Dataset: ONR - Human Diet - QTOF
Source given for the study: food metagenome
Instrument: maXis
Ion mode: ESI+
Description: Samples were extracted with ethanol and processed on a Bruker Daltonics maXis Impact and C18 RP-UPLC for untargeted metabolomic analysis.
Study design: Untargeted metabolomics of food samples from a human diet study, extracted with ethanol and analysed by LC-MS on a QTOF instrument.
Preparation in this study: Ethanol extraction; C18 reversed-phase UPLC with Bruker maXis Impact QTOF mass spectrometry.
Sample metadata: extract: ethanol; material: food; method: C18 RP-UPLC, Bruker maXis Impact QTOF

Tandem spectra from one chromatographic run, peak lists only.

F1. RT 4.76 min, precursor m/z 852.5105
++++ (50-100%): 852.511. + (0-4%): 850.494.

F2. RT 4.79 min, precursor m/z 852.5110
++++ (50-100%): 852.511.

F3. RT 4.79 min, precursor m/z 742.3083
++++ (50-100%): 251.092. +++ (15-50%): 207.065; 252.095. ++ (4-15%): 742.306; 209.081; 177.054; 683.232. + (0-4%): 433.149; 175.039; 208.070; 684.239.

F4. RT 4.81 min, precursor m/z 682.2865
++++ (50-100%): 221.081. +++ (15-50%): 207.066. ++ (4-15%): 222.085; 179.070; 623.211; 682.285; 147.044; 177.055; 624.217. + (0-4%): 403.139; 175.039; 208.069.

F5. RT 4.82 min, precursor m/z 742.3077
++++ (50-100%): 251.091. +++ (15-50%): 207.065. ++ (4-15%): 252.094; 742.303; 177.055; 209.082; 683.230; 433.149. + (0-4%): 208.073; 175.040; 253.099; 245.112.

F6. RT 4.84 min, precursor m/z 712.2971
++++ (50-100%): 251.092. +++ (15-50%): 207.066. ++ (4-15%): 252.095; 712.296; 179.071; 147.044; 403.138. + (0-4%): 653.223; 175.039; 208.069.

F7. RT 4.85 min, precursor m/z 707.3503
++++ (50-100%): 251.092. +++ (15-50%): 207.066. ++ (4-15%): 179.070; 147.044; 252.096. + (0-4%): 653.223; 403.139; 175.040.

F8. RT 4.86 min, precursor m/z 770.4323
++++ (50-100%): 770.431; 177.055. ++ (4-15%): 768.417; 178.058; 87.044. + (0-4%): 145.029; 608.373; 179.065; 251.089; 445.260.

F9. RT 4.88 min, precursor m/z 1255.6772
++++ (50-100%): 1057.536; 1255.679; 781.459; 583.327; 1058.542. +++ (15-50%): 1252.646; 782.460; 966.477; 1059.551; 1253.643; 584.327; 603.277; 967.471; 1251.639. ++ (4-15%): 475.223; 1106.623; 636.371; 455.267; 1107.624; 199.145; 351.205; 783.473; 908.487; 682.413; 637.365; 120.080; 707.414; 342.181.

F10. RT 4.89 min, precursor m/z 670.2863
++++ (50-100%): 195.066. +++ (15-50%): 207.065; 193.087. ++ (4-15%): 670.283; 196.069; 611.211; 151.039; 417.154; 622.032; 175.039. + (0-4%): 162.069; 165.092; 208.073.

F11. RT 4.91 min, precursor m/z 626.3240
++++ (50-100%): 623.032. +++ (15-50%): 624.036. ++ (4-15%): 541.010; 622.028; 559.019. + (0-4%): 540.004; 542.013; 394.977; 477.996; 331.953; 478.993; 251.093.

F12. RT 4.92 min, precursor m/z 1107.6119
++++ (50-100%): 326.208. +++ (15-50%): 327.212; 229.156. ++ (4-15%): 1107.607; 1104.643; 1105.651; 340.164; 944.512. + (0-4%): 778.451; 213.162; 453.249; 230.158; 328.214; 945.012.

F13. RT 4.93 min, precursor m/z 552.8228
++++ (50-100%): 193.097; 136.075. +++ (15-50%): 221.092; 288.201; 86.097; 401.288; 514.373; 371.194; 258.109; 215.139. ++ (4-15%): 194.102; 271.176; 240.100; 243.134; 334.177; 137.080; 253.165; 529.344; 353.181; 214.155; 175.120; 249.160; 229.154; 199.181; 197.128; 101.071. + (0-4%): 515.377; 384.262.

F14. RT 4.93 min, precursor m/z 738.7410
++++ (50-100%): 326.208; 229.155. +++ (15-50%): 136.076; 340.165; 185.163; 327.207; 213.161. ++ (4-15%): 226.121; 736.408; 736.909; 261.121; 230.158; 211.145; 217.134; 251.096; 195.113; 207.063; 377.231; 453.241; 227.114; 155.087; 183.151; 245.131; 516.779; 205.050; 177.054; 315.204; 358.221.

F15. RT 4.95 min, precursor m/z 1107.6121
++++ (50-100%): 326.209. +++ (15-50%): 327.212; 229.155. ++ (4-15%): 1104.646; 1105.641; 1107.615; 213.162; 944.519. + (0-4%): 757.389; 945.026; 328.214; 359.156; 340.165; 945.499; 453.244; 376.224; 185.167; 341.147; 136.074; 700.352; 782.919; 226.120.

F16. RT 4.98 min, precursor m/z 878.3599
++++ (50-100%): 221.082. +++ (15-50%): 878.363; 245.114; 819.287; 179.069; 820.286; 207.065; 489.237. ++ (4-15%): 390.202; 147.045; 222.085; 319.165; 177.053; 208.068. + (0-4%): 599.208; 401.130; 205.051; 161.061; 490.251; 490.232; 227.121; 180.072; 487.163; 487.258; 403.143; 821.283; 391.204.

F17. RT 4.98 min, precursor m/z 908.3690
++++ (50-100%): 251.092. +++ (15-50%): 908.368; 207.066; 252.093; 205.052. ++ (4-15%): 849.290; 179.070; 147.044; 850.290; 223.057; 599.209; 401.130. + (0-4%): 208.068; 253.093; 905.446.

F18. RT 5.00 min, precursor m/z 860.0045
++++ (50-100%): 169.133; 860.002; 258.109; 230.114. +++ (15-50%): 197.129; 231.171; 240.098; 730.955; 850.495; 437.203; 441.309; 211.143; 731.454; 851.002; 338.136; 616.371; 567.312; 851.495; 615.874; 454.230; 310.213; 800.963; 212.103; 355.162; 195.077; 183.149; 559.329; 409.210.

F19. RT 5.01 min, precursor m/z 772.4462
++++ (50-100%): 772.449; 177.055. +++ (15-50%): 712.215. ++ (4-15%): 178.057; 713.217; 770.438; 474.278. + (0-4%): 473.284; 107.052; 714.230; 145.049; 201.135; 277.150.

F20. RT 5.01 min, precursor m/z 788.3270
++++ (50-100%): 221.082. +++ (15-50%): 313.108; 788.328; 729.258; 222.083; 179.070. ++ (4-15%): 730.247; 147.042; 314.109; 121.026; 177.053; 510.184; 199.108; 509.172; 315.111; 251.092. + (0-4%): 207.064; 217.137.

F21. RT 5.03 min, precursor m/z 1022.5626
++++ (50-100%): 995.544; 995.046; 996.047; 529.194; 499.184. +++ (15-50%): 370.140; 441.307; 400.149; 980.543; 231.171; 980.041; 382.141; 511.183; 996.554; 211.144; 1013.555; 1022.562; 547.203; 372.158; 1014.062; 981.039; 530.194; 725.316; 1013.051; 280.119; 879.967; 730.949; 342.145.

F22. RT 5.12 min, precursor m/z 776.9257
++++ (50-100%): 227.103; 475.222; 583.323. +++ (15-50%): 397.244; 199.107; 496.314; 326.173; 298.179; 455.265; 584.328; 249.128; 342.183; 468.319. ++ (4-15%): 476.224; 197.129; 327.173; 497.320; 299.176; 86.098; 555.325; 150.058; 296.199; 228.104; 593.359; 242.155; 472.291; 209.089; 427.274.

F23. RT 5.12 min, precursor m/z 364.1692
++++ (50-100%): 120.081. +++ (15-50%): 326.144; 103.055. ++ (4-15%): 285.128; 275.129; 349.150; 121.081; 262.123; 72.080; 221.103; 166.086; 107.050; 110.072; 236.101; 277.112; 319.098.

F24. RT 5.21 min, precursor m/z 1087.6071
++++ (50-100%): 326.207. +++ (15-50%): 229.155; 327.211. ++ (4-15%): 340.162; 984.561. + (0-4%): 453.248; 924.506; 328.216; 925.006; 609.341; 185.164; 230.154; 337.224; 620.343; 864.460; 778.443; 865.457; 195.114.

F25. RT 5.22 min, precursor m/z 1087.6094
++++ (50-100%): 326.207. +++ (15-50%): 229.155; 327.211. ++ (4-15%): 340.162; 453.247; 230.157. + (0-4%): 328.210; 365.220; 778.445; 864.450; 425.249; 609.346; 185.165; 376.223; 985.557; 620.342; 213.158; 312.167.

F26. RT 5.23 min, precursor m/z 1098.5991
++++ (50-100%): 326.207. +++ (15-50%): 327.211; 229.155. ++ (4-15%): 1098.597; 340.160; 360.190; 213.160; 910.484; 935.990; 788.437; 136.074; 261.110; 453.241. + (0-4%): 691.341; 992.019; 936.504; 120.988; 642.315.

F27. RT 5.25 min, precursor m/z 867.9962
++++ (50-100%): 231.171; 441.306. +++ (15-50%): 211.145; 183.149; 86.097; 416.179; 324.228; 220.060; 434.193; 280.165; 388.185; 70.065; 442.313; 404.180. ++ (4-15%): 620.838; 317.112; 209.089; 447.277; 417.184; 478.268; 552.321; 683.399; 614.322; 606.325; 529.268; 841.473; 586.290; 632.897.

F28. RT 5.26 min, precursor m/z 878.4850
++++ (50-100%): 878.487. +++ (15-50%): 869.481. ++ (4-15%): 869.978; 870.488; 833.470; 177.056; 183.148; 261.112. + (0-4%): 829.448; 231.168; 211.144; 797.975.

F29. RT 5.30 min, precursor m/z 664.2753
++++ (50-100%): 381.134. +++ (15-50%): 605.200; 221.081; 382.137; 606.201; 664.281. ++ (4-15%): 279.146; 622.029; 222.085. + (0-4%): 220.074; 137.060; 192.044; 366.108; 309.111; 177.055; 219.065; 175.076; 607.202; 273.091; 337.106; 383.144; 207.066; 175.039; 349.112.

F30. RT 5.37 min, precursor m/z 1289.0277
++++ (50-100%): 475.223. +++ (15-50%): 583.325; 227.103; 326.170; 353.231; 1057.535; 476.224; 1058.536; 887.960; 199.107. ++ (4-15%): 809.418; 584.329; 342.189; 375.213; 298.183; 477.222; 455.257; 327.170; 249.130; 1032.600; 603.302; 360.189; 1156.611; 888.969; 520.298; 909.490; 954.009; 1033.615.

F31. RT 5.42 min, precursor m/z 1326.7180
++++ (50-100%): 475.222. +++ (15-50%): 583.326; 227.101; 326.172; 1057.534; 476.219; 584.329. ++ (4-15%): 1058.539; 298.178; 1032.615; 199.107; 455.268; 603.279; 249.127; 342.184; 944.506; 409.205; 1059.541; 477.224; 104.055; 933.543; 909.484; 472.298; 638.360; 1033.600; 150.058; 226.121; 135.004.

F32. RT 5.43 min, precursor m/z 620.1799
++++ (50-100%): 540.006. +++ (15-50%): 558.018; 477.991; 251.092; 393.971; 475.994; 455.987; 310.165. ++ (4-15%): 413.978; 415.974; 331.954; 351.960; 541.008; 289.942; 457.985; 353.958; 333.952; 478.988; 287.948; 329.958; 291.939; 269.940; 373.965. + (0-4%): 395.968; 252.096; 290.928; 167.070; 292.923.

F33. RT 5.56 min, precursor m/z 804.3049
++++ (50-100%): 221.081. +++ (15-50%): 804.304. ++ (4-15%): 698.242; 222.084; 207.065; 163.021; 107.049; 195.048; 699.237; 135.004. + (0-4%): 644.015; 175.037; 700.266; 145.028; 219.067.

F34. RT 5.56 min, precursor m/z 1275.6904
++++ (50-100%): 475.221; 1057.536; 583.324. +++ (15-50%): 326.172; 227.101; 638.347; 584.324; 1058.539; 476.223; 1032.603; 455.266; 1033.601; 864.460; 308.201. ++ (4-15%): 537.311; 249.128; 409.247; 871.479; 296.198; 327.171; 603.281; 639.352; 555.333; 868.463; 199.106; 395.265; 391.233; 682.382.

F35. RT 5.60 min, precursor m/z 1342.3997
++++ (50-100%): 475.223; 583.325; 1057.542. +++ (15-50%): 227.104; 326.170; 476.224; 1058.539; 1032.609; 584.326; 638.351; 455.266. ++ (4-15%): 1033.609; 409.245; 603.279; 707.379; 342.178; 199.107; 249.125; 300.192; 477.219; 933.537; 1059.546; 1071.581; 908.494; 969.036; 682.398; 809.426; 340.166.

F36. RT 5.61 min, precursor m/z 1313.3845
++++ (50-100%): 475.223; 583.323. +++ (15-50%): 227.104; 1057.540; 638.351; 1058.535; 326.172; 584.327; 476.228; 1032.606. ++ (4-15%): 1033.601; 620.338; 340.163; 925.009; 455.268; 985.558; 609.334; 1059.545; 296.199; 924.511; 603.277; 984.537; 639.351; 933.540; 477.220; 585.325; 682.383; 555.331.

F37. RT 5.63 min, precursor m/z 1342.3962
++++ (50-100%): 475.222; 583.324; 227.104. +++ (15-50%): 1057.541; 326.171; 638.350; 584.326; 1032.608; 476.226; 1058.541; 455.270; 340.161; 300.196; 1033.614. ++ (4-15%): 249.125; 707.377; 1071.591; 409.244; 603.284; 327.176; 308.197; 682.397; 453.247; 199.108; 555.331; 1059.543; 463.255; 472.298.

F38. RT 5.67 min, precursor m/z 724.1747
++++ (50-100%): 309.157. +++ (15-50%): 250.083; 310.160. ++ (4-15%): 251.090; 232.072; 204.082; 497.165; 219.063; 311.166.

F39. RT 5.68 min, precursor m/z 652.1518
++++ (50-100%): 310.166. +++ (15-50%): 251.091; 311.171. ++ (4-15%): 252.092. + (0-4%): 417.212.

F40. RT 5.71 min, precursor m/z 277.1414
++++ (50-100%): 201.047. +++ (15-50%): 219.057. ++ (4-15%): 202.048; 277.140; 173.056; 231.029; 107.050; 117.069.

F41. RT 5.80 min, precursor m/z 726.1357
++++ (50-100%): 279.147. +++ (15-50%): 220.073; 280.150. ++ (4-15%): 278.138; 219.063; 135.004; 383.149. + (0-4%): 176.041.

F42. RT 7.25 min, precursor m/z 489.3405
++++ (50-100%): 489.339; 314.277. +++ (15-50%): 313.272; 315.282. ++ (4-15%): 419.177; 184.072; 155.013; 85.100; 240.241.

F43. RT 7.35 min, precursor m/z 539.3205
++++ (50-100%): 537.339. +++ (15-50%): 539.322. ++ (4-15%): 184.074; 506.351; 266.287; 485.263; 397.302.

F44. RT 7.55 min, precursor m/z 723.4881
++++ (50-100%): 723.489. ++ (4-15%): 184.072. + (0-4%): 520.267; 373.288; 721.484.

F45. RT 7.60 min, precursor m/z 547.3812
++++ (50-100%): 547.382. +++ (15-50%): 146.982. ++ (4-15%): 341.306; 487.279; 184.074; 488.285; 461.261. + (0-4%): 256.144; 342.309; 443.256; 503.164; 473.205.

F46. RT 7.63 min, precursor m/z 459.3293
++++ (50-100%): 459.329. + (0-4%): 339.296; 457.276; 184.073.

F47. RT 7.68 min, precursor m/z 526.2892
++++ (50-100%): 184.074. +++ (15-50%): 524.371; 104.107. ++ (4-15%): 465.235; 185.077; 506.361; 466.238; 341.305; 526.285; 258.112; 167.982. + (0-4%): 124.999; 124.938; 105.111; 86.098.

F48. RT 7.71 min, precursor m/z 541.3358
++++ (50-100%): 541.336. +++ (15-50%): 487.279. ++ (4-15%): 104.108; 341.308; 146.983. + (0-4%): 184.071; 477.229.

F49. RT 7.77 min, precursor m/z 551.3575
++++ (50-100%): 551.356. +++ (15-50%): 184.072. ++ (4-15%): 405.406. + (0-4%): 155.069.

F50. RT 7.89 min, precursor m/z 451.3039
++++ (50-100%): 451.305. +++ (15-50%): 184.074. ++ (4-15%): 135.002; 85.032.

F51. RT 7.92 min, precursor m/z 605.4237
++++ (50-100%): 605.425; 184.074. ++ (4-15%): 185.077.
